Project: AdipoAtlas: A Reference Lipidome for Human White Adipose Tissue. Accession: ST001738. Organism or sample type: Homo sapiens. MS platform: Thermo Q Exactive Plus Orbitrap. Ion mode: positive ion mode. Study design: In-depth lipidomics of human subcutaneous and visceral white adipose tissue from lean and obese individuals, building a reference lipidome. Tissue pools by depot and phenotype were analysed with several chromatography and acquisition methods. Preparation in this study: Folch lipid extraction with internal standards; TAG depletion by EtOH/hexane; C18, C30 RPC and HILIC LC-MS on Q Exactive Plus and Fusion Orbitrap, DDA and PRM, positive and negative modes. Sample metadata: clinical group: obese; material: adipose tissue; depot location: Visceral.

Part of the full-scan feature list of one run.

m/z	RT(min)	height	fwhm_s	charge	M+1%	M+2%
118.065	10.26	2.1e6	4	-	-	-
214.084	10.26	1.0e6	12	-	-	-
199.189	10.27	1.6e6	3	-	-	-
422.360	10.27	7.6e5	10	1	24	-
164.013	10.29	8.2e5	48	-	-	-
103.956	10.30	1.5e6	16	-	-	-
214.095	10.30	1.2e6	85	-	-	-
332.292	10.30	6.6e5	7	1	29	-
160.023	10.30	5.9e5	36	-	-	-
436.342	10.32	4.3e6	9	-	-	-
102.092	10.32	3.0e6	7	-	-	-
279.159	10.32	2.0e6	13	1	20	-
396.383	10.32	1.0e6	8	1	28	-
722.998	10.32	5.9e5	17	-	-	-
167.034	10.32	5.3e5	7	-	-	-
118.065	10.34	2.2e6	5	-	-	-
437.345	10.35	1.2e6	9	1	16	-
429.240	10.36	2.4e6	7	1	24	8
722.497	10.36	7.8e5	15	-	-	-
101.079	10.37	5.6e5	15	-	-	-
214.084	10.38	1.2e6	11	-	-	-
171.149	10.38	6.4e5	13	-	-	-
549.409	10.40	1.7e6	9	1	45	-
567.420	10.40	1.3e6	8	1	44	11
700.484	10.41	6.8e5	15	-	-	-
114.092	10.42	1.2e6	9	-	-	-
700.985	10.44	5.2e5	16	2	47	-
102.092	10.45	3.3e6	8	-	-	-
565.404	10.45	6.1e5	9	-	-	-
158.154	10.46	7.0e5	10	-	-	-
125.986	10.47	1.2e6	19	-	-	-
220.934	10.47	9.5e5	9	-	-	-
199.189	10.48	1.5e6	12	-	-	-
102.092	10.49	2.8e6	3	-	-	-
223.096	10.49	7.4e5	30	-	-	-
103.956	10.51	1.6e6	7	-	-	-
214.084	10.51	1.3e6	12	-	-	-
381.297	10.51	9.4e5	10	1	20	-
146.980	10.53	4.9e6	208	-	-	-
141.000	10.53	3.6e6	3	-	-	-
121.966	10.53	7.9e5	57	-	-	-
102.092	10.54	2.5e6	5	-	-	-
393.297	10.57	2.6e6	11	1	23	3
416.373	10.57	1.3e6	11	1	29	-
118.065	10.58	2.1e6	4	-	-	-
388.342	10.58	1.3e6	11	1	23	-
114.092	10.59	1.2e6	3	-	-	-
145.985	10.59	5.3e5	26	-	-	-
149.023	10.59	1.8e6	8	-	-	-
401.341	10.59	9.6e5	11	1	29	-
105.954	10.59	6.8e5	15	-	-	-
409.271	10.59	5.3e5	12	1	24	-
141.000	10.60	3.8e6	8	-	-	-
214.085	10.60	1.2e6	22	-	-	-
419.313	10.60	5.4e5	10	-	-	-
102.092	10.63	2.6e6	4	-	-	-
199.189	10.63	1.5e6	5	1	6	-
101.079	10.63	5.7e5	11	-	-	-
114.092	10.64	1.1e6	6	-	-	-
374.282	10.66	1.0e6	8	1	28	8
359.311	10.66	5.7e5	8	-	-	-
319.299	10.66	5.2e5	11	-	-	-
337.329	10.67	3.3e6	10	-	-	-
381.384	10.67	7.5e5	10	1	31	-
220.934	10.69	9.6e5	21	-	-	-
358.308	10.70	2.6e6	10	-	-	-
164.013	10.72	8.4e5	19	-	-	-
102.092	10.72	2.3e6	7	-	-	-
118.065	10.77	2.1e6	4	-	-	-
114.092	10.77	1.2e6	3	-	-	-
350.305	10.77	6.0e5	11	1	23	-
141.000	10.79	3.9e6	6	-	-	-
125.986	10.79	1.1e6	31	-	-	-
118.065	10.79	2.2e6	3	-	-	-
397.271	10.79	1.4e6	14	-	-	-
359.315	10.79	1.3e6	8	-	-	-
342.336	10.79	9.2e5	9	-	-	-
325.310	10.79	8.8e5	8	1	23	-
376.342	10.79	8.7e5	9	1	24	-
383.304	10.79	5.1e5	10	-	-	-
214.084	10.83	1.2e6	13	-	-	-
118.065	10.84	2.2e6	2	-	-	-
423.347	10.84	8.1e5	9	-	-	-
141.000	10.85	3.7e6	4	-	-	-
223.096	10.85	7.9e5	12	-	-	-
105.954	10.85	7.2e5	47	-	-	-
214.085	10.85	7.6e5	5	-	-	-
102.092	10.86	2.9e6	5	-	-	-
114.092	10.86	1.3e6	20	-	-	-
118.065	10.87	2.1e6	4	-	-	-
159.011	10.87	1.2e6	46	-	-	-
223.096	10.88	6.8e5	4	-	-	-
199.189	10.89	1.6e6	6	1	6	-
216.923	10.89	7.0e5	40	-	-	-
167.013	10.90	6.7e5	103	-	-	-
141.000	10.93	3.7e6	3	-	-	-
118.065	10.93	2.1e6	2	-	-	-
103.956	10.94	1.5e6	22	-	-	-
214.084	10.94	1.3e6	5	-	-	-
171.149	10.96	6.4e5	52	-	-	-
177.055	10.98	1.5e6	74	-	-	-
338.342	10.98	8.1e5	10	1	26	-
102.092	10.98	2.5e6	5	-	-	-
223.096	11.01	6.7e5	6	-	-	-
629.098	11.03	6.3e5	11	3	82	-
164.920	11.04	8.3e5	43	-	-	-
199.189	11.04	1.6e6	16	-	-	-
164.013	11.04	8.2e5	8	-	-	-
102.092	11.06	3.1e6	18	-	-	-
212.074	11.06	1.9e6	131	-	-	-
214.085	11.06	1.0e6	10	-	-	-
118.065	11.07	2.1e6	12	-	-	-
223.096	11.07	6.9e5	5	-	-	-
141.000	11.08	3.8e6	3	-	-	-
614.423	11.09	6.3e5	13	3	92	-
103.956	11.11	1.6e6	25	-	-	-
214.084	11.14	1.3e6	8	-	-	-
177.055	11.16	1.4e6	10	-	-	-
118.065	11.18	2.1e6	3	-	-	-
199.189	11.19	1.5e6	5	-	-	-
599.748	11.20	5.8e5	13	-	-	-
164.921	11.21	8.2e5	22	-	-	-
164.013	11.21	8.0e5	19	-	-	-
118.065	11.22	2.2e6	3	-	-	-
463.378	11.22	1.1e6	12	-	-	-
600.082	11.23	7.1e5	12	-	-	-
312.326	11.23	6.3e5	11	1	24	-
214.084	11.24	1.3e6	15	-	-	-
125.986	11.24	1.2e6	16	-	-	-
214.095	11.26	1.0e6	9	-	-	-
223.096	11.27	7.6e5	24	-	-	-
324.326	11.28	7.6e5	14	1	24	-
585.072	11.29	5.8e5	16	3	86	-
118.065	11.30	2.2e6	8	-	-	-
114.092	11.31	1.3e6	6	-	-	-
214.085	11.37	1.3e6	11	-	-	-
199.189	11.39	1.6e6	8	-	-	-
214.095	11.39	1.1e6	13	-	-	-
158.964	11.40	6.8e5	90	-	-	-
164.013	11.41	8.6e5	3	-	-	-
824.565	11.43	5.3e5	16	-	-	-
220.934	11.44	1.2e6	48	-	-	-
214.085	11.44	1.0e6	9	-	-	-
141.000	11.46	3.7e6	10	-	-	-
118.065	11.46	2.2e6	7	-	-	-
825.066	11.48	6.2e5	15	1	20	-
145.985	11.49	5.2e5	59	-	-	-
103.956	11.49	1.5e6	6	-	-	-
568.457	11.50	5.1e5	11	-	-	-
141.000	11.51	3.8e6	3	-	-	-
118.065	11.51	2.1e6	3	-	-	-
802.552	11.51	6.0e5	17	-	-	-
199.189	11.53	1.5e6	16	-	-	-
177.055	11.53	1.4e6	10	-	-	-
288.922	11.55	1.8e6	107	-	-	-
121.966	11.55	8.1e5	38	-	-	-
214.084	11.56	1.2e6	14	-	-	-
164.920	11.57	8.5e5	7	-	-	-
223.096	11.57	7.7e5	8	-	-	-
356.909	11.57	6.0e5	105	-	-	-
214.095	11.62	1.1e6	13	-	-	-
159.030	11.62	8.5e5	15	-	-	-
105.954	11.62	6.5e5	6	-	-	-
114.092	11.63	1.3e6	24	-	-	-
780.538	11.63	6.1e5	17	-	-	-
223.096	11.66	7.9e5	6	-	-	-
781.040	11.66	6.0e5	17	-	-	-
549.409	11.66	5.1e5	10	1	44	-
214.085	11.68	1.1e6	15	-	-	-
441.297	11.68	8.6e5	18	1	29	-
160.023	11.68	6.1e5	66	-	-	-
103.956	11.69	1.5e6	20	-	-	-
118.065	11.72	2.1e6	11	-	-	-
102.092	11.73	2.9e6	24	-	-	-
391.288	11.74	6.0e5	9	1	23	-
502.344	11.74	5.5e5	9	1	35	-
214.084	11.75	1.3e6	23	-	-	-
121.966	11.75	7.6e5	17	-	-	-
298.310	11.75	7.4e5	11	1	22	-
114.092	11.77	1.2e6	4	-	-	-
758.525	11.77	6.4e5	17	1	43	-
146.980	11.78	4.9e6	47	-	-	-
125.986	11.78	1.3e6	5	-	-	-
283.205	11.80	2.9e6	8	2	45	-
565.404	11.81	4.7e6	9	1	42	11
214.095	11.82	1.1e6	17	-	-	-
118.065	11.83	2.2e6	6	-	-	-
410.318	11.84	6.3e5	11	1	31	-
877.793	11.85	4.6e6	7	1	58	17
466.366	11.85	4.5e6	13	1	26	4
312.326	11.85	2.2e6	12	1	20	-
149.023	11.85	1.7e6	26	-	-	-
518.379	11.85	5.9e5	10	-	-	-
102.092	11.86	2.8e6	8	-	-	-
410.399	11.86	8.7e5	5	-	-	-
736.512	11.87	5.7e5	15	-	-	-
141.000	11.87	3.9e6	4	-	-	-
118.065	11.90	2.1e6	3	-	-	-
114.092	11.94	1.2e6	5	-	-	-
141.000	11.99	4.1e6	5	-	-	-
103.956	11.99	1.5e6	3	-	-	-
212.074	12.00	1.8e6	11	-	-	-
214.095	12.00	1.0e6	11	-	-	-
223.096	12.01	8.4e5	18	-	-	-
141.000	12.04	4.2e6	5	-	-	-
934.640	12.04	4.0e6	9	1	57	21
955.569	12.04	2.8e6	9	1	57	21
939.595	12.05	2.8e6	9	1	62	21
427.357	12.05	5.8e5	15	-	-	-
118.065	12.06	2.2e6	12	-	-	-
121.966	12.06	7.4e5	24	-	-	-
103.956	12.13	1.5e6	11	-	-	-
214.084	12.13	1.3e6	16	-	-	-
223.096	12.15	8.5e5	8	-	-	-
177.055	12.16	1.7e6	38	-	-	-
338.330	12.18	2.5e6	3	1	13	-
338.325	12.19	1.2e6	11	-	-	-
159.030	12.19	7.8e5	9	-	-	-
141.000	12.20	4.5e6	4	-	-	-
118.065	12.20	2.4e6	5	-	-	-
212.074	12.20	2.0e6	19	-	-	-
214.084	12.20	1.6e6	11	-	-	-
149.023	12.21	1.9e6	10	-	-	-
419.315	12.21	1.8e6	52	-	-	-
102.092	12.22	2.8e6	11	-	-	-
118.065	12.24	2.2e6	4	-	-	-
114.092	12.24	1.4e6	34	-	-	-
339.359	12.24	6.1e5	8	-	-	-
109.101	12.24	5.7e5	8	-	-	-
338.332	12.25	4.8e6	11	1	23	-
318.228	12.25	1.1e6	10	-	-	-
433.331	12.25	5.7e5	25	-	-	-
321.315	12.25	4.4e6	10	-	-	-
146.980	12.25	4.1e6	8	-	-	-
337.511	12.25	7.2e5	11	-	-	-
472.436	12.25	6.7e5	8	1	31	-
339.172	12.25	6.1e5	11	-	-	-
214.096	12.26	7.0e5	22	-	-	-
551.424	12.26	5.8e5	11	1	43	-
677.682	12.27	5.8e6	9	-	-	-
223.096	12.27	8.9e5	7	-	-	-
377.300	12.27	7.5e5	15	-	-	-
420.319	12.27	5.1e5	49	-	-	-
448.386	12.27	5.0e5	9	-	-	-
338.543	12.28	6.4e5	9	-	-	-
303.304	12.28	5.6e5	8	-	-	-
215.089	12.29	1.5e6	95	-	-	-
447.383	12.29	1.0e6	10	-	-	-
338.546	12.29	5.8e5	10	-	-	-
376.297	12.30	2.8e6	19	-	-	-
322.318	12.30	1.2e6	9	-	-	-
355.368	12.30	1.2e6	11	1	30	-
678.686	12.31	1.0e6	8	-	-	-
338.365	12.31	9.5e5	5	-	-	-
338.358	12.31	9.0e5	5	-	-	-
338.317	12.31	5.2e5	12	-	-	-
338.361	12.32	5.2e5	8	-	-	-
338.356	12.33	1.5e6	6	-	-	-
338.354	12.34	3.7e6	10	-	-	-
141.000	12.35	4.2e6	9	-	-	-
118.065	12.35	2.2e6	17	-	-	-
214.095	12.35	1.3e6	49	-	-	-
160.023	12.35	5.9e5	5	-	-	-
102.092	12.38	2.2e6	3	-	-	-
212.074	12.38	1.9e6	35	-	-	-
424.350	12.39	1.3e6	9	1	15	-
159.030	12.40	7.9e5	5	-	-	-
312.326	12.43	4.7e6	9	1	22	2
423.347	12.43	4.3e6	10	-	-	-
177.055	12.43	1.7e6	19	-	-	-
102.092	12.44	3.2e6	15	1	8	-
470.420	12.46	9.5e5	11	1	29	-
565.404	12.47	7.5e5	19	-	-	-
141.000	12.48	4.1e6	3	-	-	-
492.402	12.49	9.4e5	10	1	33	7
105.954	12.49	6.3e5	8	-	-	-
445.367	12.50	1.5e6	9	-	-	-
149.023	12.51	1.7e6	12	-	-	-
214.084	12.51	1.2e6	16	-	-	-
141.000	12.51	4.0e6	4	-	-	-
485.360	12.51	1.5e6	11	1	32	-
216.923	12.53	8.2e5	13	-	-	-
167.013	12.53	5.6e5	112	-	-	-
442.425	12.54	9.7e5	11	-	-	-
160.023	12.56	6.0e5	29	-	-	-
214.084	12.57	1.3e6	8	-	-	-
464.407	12.57	8.0e5	10	1	32	-
121.966	12.57	7.6e5	20	-	-	-
105.954	12.57	7.3e5	10	-	-	-
103.956	12.57	1.6e6	27	-	-	-
424.333	12.57	6.8e5	12	1	36	16
164.013	12.58	9.8e5	64	1	7	-
214.085	12.62	1.1e6	16	-	-	-
165.091	12.63	5.1e5	13	-	-	-
118.065	12.64	2.0e6	5	-	-	-
146.980	12.65	4.9e6	46	-	-	-
976.650	12.65	1.6e6	9	1	69	24
488.394	12.65	5.1e5	9	-	-	-
199.189	12.66	1.7e6	56	1	7	-
998.583	12.66	5.8e5	9	1	37	-
214.084	12.67	1.3e6	21	-	-	-
164.920	12.67	1.0e6	62	-	-	-
159.030	12.67	8.7e5	16	-	-	-
125.986	12.68	1.1e6	32	-	-	-
997.579	12.69	1.1e6	9	-	-	-
981.605	12.69	7.7e5	9	-	-	-
171.149	12.69	7.0e5	153	-	-	-
118.065	12.70	2.0e6	5	-	-	-
463.378	12.71	7.2e5	12	-	-	-
102.092	12.72	2.6e6	7	-	-	-
164.921	12.73	7.5e5	9	-	-	-
118.065	12.79	2.1e6	3	-	-	-
121.966	12.80	7.0e5	4	-	-	-
141.000	12.81	3.8e6	2	-	-	-
184.073	12.83	9.2e5	5	-	-	-
141.000	12.83	4.0e6	3	-	-	-
118.065	12.83	2.1e6	5	-	-	-
103.956	12.83	1.2e6	4	-	-	-
114.092	12.83	1.2e6	4	-	-	-
223.096	12.83	8.2e5	42	-	-	-
409.329	12.84	6.4e5	11	-	-	-
100.076	12.86	5.9e6	3	-	-	-
669.494	12.87	5.4e6	10	1	38	9
184.073	12.87	1.3e6	3	1	6	-
737.481	12.87	1.1e6	13	1	40	12
685.468	12.87	6.0e5	11	1	36	-
114.092	12.88	1.2e6	3	-	-	-
114.092	12.90	1.3e6	9	-	-	-
215.089	12.92	1.2e6	5	-	-	-
806.562	12.93	5.7e6	10	1	46	13
149.023	12.93	1.8e6	31	-	-	-
184.073	12.93	1.2e6	8	-	-	-
164.013	12.93	9.5e5	21	-	-	-
844.517	12.93	7.8e5	9	1	43	-
199.189	12.94	1.5e6	4	-	-	-
159.011	12.96	1.4e6	131	-	-	-
214.095	12.96	1.0e6	8	-	-	-
160.023	12.96	5.1e5	6	-	-	-
366.373	12.97	5.9e5	11	-	-	-
214.085	12.98	1.3e6	6	-	-	-
419.352	12.98	1.0e6	9	1	32	6
214.084	13.01	1.5e6	12	-	-	-
199.189	13.04	1.5e6	4	-	-	-
103.956	13.04	1.5e6	17	-	-	-
121.966	13.04	7.4e5	19	-	-	-
118.065	13.05	2.1e6	9	-	-	-
164.013	13.05	8.5e5	3	-	-	-
141.000	13.06	4.1e6	5	-	-	-
215.089	13.06	1.2e6	13	-	-	-
100.076	13.08	5.9e6	4	-	-	-
102.092	13.09	2.7e6	3	-	-	-
673.527	13.09	5.5e5	15	1	41	-
164.013	13.10	8.1e5	2	-	-	-
141.000	13.11	4.2e6	5	-	-	-
212.074	13.11	1.8e6	11	-	-	-
214.084	13.11	1.2e6	7	-	-	-
114.092	13.14	1.2e6	7	-	-	-
405.303	13.15	7.0e5	10	-	-	-
223.096	13.15	8.7e5	16	-	-	-
121.966	13.15	7.3e5	2	-	-	-
236.071	13.15	6.8e5	18	1	11	-
102.092	13.17	3.0e6	7	-	-	-
473.360	13.17	5.0e5	15	-	-	-
118.065	13.18	2.1e6	4	-	-	-
214.084	13.19	1.4e6	16	-	-	-
159.030	13.19	8.4e5	9	-	-	-
177.055	13.21	1.7e6	29	-	-	-
164.013	13.21	1.0e6	11	-	-	-
352.357	13.21	5.7e5	11	-	-	-
100.076	13.22	5.8e6	3	-	-	-
103.956	13.23	1.4e6	4	-	-	-
215.089	13.23	1.2e6	3	-	-	-
212.074	13.26	2.0e6	13	-	-	-
121.966	13.26	6.9e5	9	-	-	-
102.092	13.27	3.0e6	7	-	-	-
682.465	13.28	2.0e6	12	1	47	7
177.055	13.28	1.7e6	4	-	-	-
149.023	13.29	1.8e6	30	-	-	-
645.513	13.30	3.8e6	11	-	-	-
159.030	13.30	8.5e5	2	-	-	-
160.023	13.31	5.5e5	3	-	-	-
668.498	13.32	2.4e6	12	1	15	-
118.065	13.32	2.1e6	5	-	-	-
103.956	13.32	1.5e6	6	-	-	-
164.013	13.32	9.9e5	10	1	8	-
214.084	13.33	1.5e6	10	-	-	-
146.980	13.34	4.8e6	13	-	-	-
141.000	13.34	4.5e6	4	-	-	-
121.966	13.34	8.3e5	12	-	-	-
492.441	13.35	1.5e6	11	1	37	7
626.499	13.36	1.9e6	11	1	42	11
646.516	13.36	8.8e5	11	-	-	-
165.091	13.38	6.9e5	12	-	-	-
212.074	13.39	1.9e6	20	-	-	-
177.055	13.39	1.7e6	5	-	-	-
118.065	13.40	2.0e6	3	-	-	-
223.096	13.40	8.9e5	10	-	-	-
485.339	13.41	1.3e6	15	1	32	6
199.189	13.42	1.6e6	44	-	-	-
463.378	13.42	5.5e5	15	1	36	-
